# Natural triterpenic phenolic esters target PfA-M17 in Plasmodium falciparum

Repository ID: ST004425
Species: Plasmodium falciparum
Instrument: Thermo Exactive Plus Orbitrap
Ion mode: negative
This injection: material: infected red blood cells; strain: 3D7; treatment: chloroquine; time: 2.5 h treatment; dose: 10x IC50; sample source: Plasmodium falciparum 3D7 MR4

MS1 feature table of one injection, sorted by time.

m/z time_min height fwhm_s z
483.271 21.44 3.0e6 5 1
443.347 21.45 3.1e6 5 1
611.535 21.45 1.3e6 5 1
418.290 21.45 1.2e6 6 1
445.327 21.45 1.1e6 6 1
509.287 21.45 8.1e5 5 1
317.249 21.45 7.6e5 8 1
401.301 21.46 3.4e6 8 1
582.447 21.46 2.6e6 6 1
469.436 21.46 2.1e6 8 1
473.322 21.46 8.9e5 5 1
474.261 21.47 6.7e5 5 1
374.290 21.49 8.3e5 5 1
324.253 21.50 7.8e5 6 1
386.290 21.50 7.6e5 8 1
481.363 21.51 8.0e5 11 1
341.280 21.51 7.9e5 7 1
783.692 21.52 2.1e6 4 1
346.259 21.52 1.0e6 7 1
365.280 21.52 7.3e5 8 1
384.253 21.52 6.7e5 5 1
272.222 21.53 3.0e6 5 1
492.404 21.53 1.6e6 6 1
597.303 21.54 1.3e6 6 1
459.335 21.54 8.4e5 5 1
383.291 21.54 7.5e5 7 1
254.248 21.55 4.0e6 6 1
488.410 21.55 3.5e6 6 -
855.785 21.55 2.3e6 4 1
533.413 21.55 2.0e6 6 1
471.379 21.55 1.9e6 11 1
532.417 21.55 1.0e6 6 -
503.422 21.55 7.7e5 5 1
447.335 21.55 7.5e5 7 1
522.282 21.60 2.3e6 6 1
359.291 21.61 3.6e6 11 -
338.269 21.61 1.1e6 6 1
373.270 21.61 1.1e6 5 1
340.248 21.61 5.8e5 6 1
286.238 21.62 1.0e6 5 1
299.269 21.63 1.3e6 10 1
509.287 21.64 1.3e6 8 1
360.294 21.64 7.2e5 11 -
379.296 21.64 6.0e5 6 1
455.421 21.66 1.2e6 5 1
459.307 21.66 5.7e5 5 1
475.391 21.67 3.7e6 5 1
346.240 21.67 1.6e6 5 1
474.395 21.67 8.9e5 5 -
519.398 21.67 8.7e5 6 1
427.317 21.67 6.3e5 12 1
428.312 21.68 3.2e6 5 1
459.335 21.68 8.0e5 6 1
435.322 21.68 7.7e5 6 1
411.322 21.71 4.2e6 6 1
272.222 21.73 1.2e6 6 1
354.264 21.73 6.3e5 10 1
455.384 21.73 1.6e6 30 1
469.400 21.73 7.6e5 6 1
432.383 21.73 7.6e5 9 -
438.358 21.73 7.3e5 7 1
415.353 21.74 1.7e6 6 1
385.343 21.75 2.0e6 5 1
500.277 21.77 2.6e6 6 1
457.400 21.78 1.3e6 7 1
476.277 21.78 1.1e6 6 1
382.296 21.78 7.6e5 6 1
578.345 21.78 6.1e5 6 1
385.307 21.79 1.0e6 6 1
485.359 21.80 1.9e6 6 1
521.395 21.81 1.3e6 5 1
484.375 21.81 9.1e5 6 1
453.369 21.81 6.8e5 13 1
455.348 21.82 8.3e5 7 1
421.307 21.83 6.1e5 6 1
526.458 21.85 1.6e6 6 1
441.369 21.86 1.4e6 7 1
406.343 21.86 9.0e5 9 1
334.238 21.88 1.2e6 5 1
543.295 21.88 8.2e5 5 1
415.353 21.92 2.1e6 6 1
488.410 21.93 3.4e6 6 -
254.248 21.94 4.4e6 6 1
855.785 21.94 2.2e6 5 1
533.413 21.94 2.0e6 7 1
532.417 21.94 1.0e6 7 -
503.422 21.94 7.0e5 6 1
528.473 21.94 5.7e5 7 1
765.681 21.94 8.3e5 5 1
400.306 21.95 5.3e6 8 1
783.692 21.95 1.1e6 5 1
337.285 21.95 6.2e5 6 1
638.329 21.96 6.4e5 5 1
391.273 21.97 4.1e6 5 1
669.397 21.98 1.4e6 6 1
449.337 21.99 1.5e6 6 1
438.357 21.99 1.1e6 7 1
500.277 22.01 1.4e6 6 1
370.259 22.02 6.1e5 6 1
457.400 22.03 2.0e6 7 1
497.395 22.03 6.5e5 7 1
283.263 22.04 4.4e6 11 1
528.272 22.04 1.5e6 6 1
476.277 22.05 1.3e6 6 1
385.343 22.05 6.9e5 9 1
578.345 22.06 8.7e5 6 1
466.364 22.06 7.5e5 6 1
357.311 22.06 5.7e5 13 1
526.293 22.07 7.6e5 6 1
432.384 22.08 6.9e5 8 1
281.248 22.09 3.9e6 8 1
483.379 22.09 1.0e6 6 1
568.504 22.10 6.0e5 23 1
387.322 22.15 8.0e5 14 -
317.211 22.16 7.2e5 28 1
554.345 22.18 5.8e5 6 1
400.306 22.21 2.8e6 6 1
599.319 22.22 4.4e6 6 1
492.405 22.23 1.2e6 7 1
411.358 22.24 4.1e6 8 1
447.335 22.24 2.1e6 8 1
354.264 22.26 9.4e5 6 1
326.269 22.28 1.4e6 6 1
526.458 22.28 1.2e6 7 1
524.298 22.30 2.8e6 6 1
511.303 22.32 5.1e6 6 1
448.306 22.33 1.9e6 5 1
299.201 22.34 7.0e5 6 1
445.319 22.41 7.9e5 6 1
469.364 22.42 2.4e6 6 1
466.364 22.44 6.8e5 6 1
372.254 22.44 6.1e5 5 1
